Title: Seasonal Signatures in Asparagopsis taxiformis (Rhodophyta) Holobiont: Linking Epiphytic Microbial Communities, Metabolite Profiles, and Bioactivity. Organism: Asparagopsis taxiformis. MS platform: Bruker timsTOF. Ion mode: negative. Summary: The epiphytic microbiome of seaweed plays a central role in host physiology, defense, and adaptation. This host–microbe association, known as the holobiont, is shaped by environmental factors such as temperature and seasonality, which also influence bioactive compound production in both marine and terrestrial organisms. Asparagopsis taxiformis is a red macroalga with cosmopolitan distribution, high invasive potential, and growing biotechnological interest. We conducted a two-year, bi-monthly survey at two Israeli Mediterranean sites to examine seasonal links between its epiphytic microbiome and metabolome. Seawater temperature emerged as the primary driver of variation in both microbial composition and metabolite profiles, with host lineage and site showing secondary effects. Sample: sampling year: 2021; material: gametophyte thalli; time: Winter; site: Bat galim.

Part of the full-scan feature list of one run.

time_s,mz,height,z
651,577.4483,2.8e3,-
651,365.2189,1.8e3,-
651,713.5195,1.5e3,-
653,699.4222,3.2e3,-
653,671.4298,2.7e3,-
653,292.8918,2.6e3,-
653,477.3878,1.8e3,-
653,596.3780,1.6e3,-
653,468.2348,1.3e3,-
655,549.4229,1.8e3,-
655,531.3736,1.7e3,-
656,779.5707,2.5e3,1
656,655.5124,2.4e3,-
656,669.6045,2.2e3,1
656,665.5361,2.2e3,-
656,1077.7278,1.8e3,-
656,708.5810,1.6e3,-
656,719.8024,1.5e3,-
658,501.4162,3.2e3,-
658,647.3063,3.1e3,-
658,611.3834,2.9e3,1
658,804.4998,2.8e3,-
658,718.6083,2.7e3,2
658,718.5769,2.7e3,-
658,717.5725,2.6e3,-
658,553.3118,2.3e3,-
658,618.2817,2.2e3,-
658,773.6332,2.1e3,-
658,718.9633,2.1e3,-
658,755.4254,2.1e3,-
658,727.4179,2.1e3,-
658,841.4806,2.0e3,-
658,705.5090,2.0e3,-
658,719.7139,2.0e3,-
658,718.9328,1.9e3,-
658,797.5554,1.9e3,-
658,705.1364,1.9e3,3
658,703.4580,1.9e3,-
658,718.7988,1.8e3,3
658,718.7643,1.8e3,-
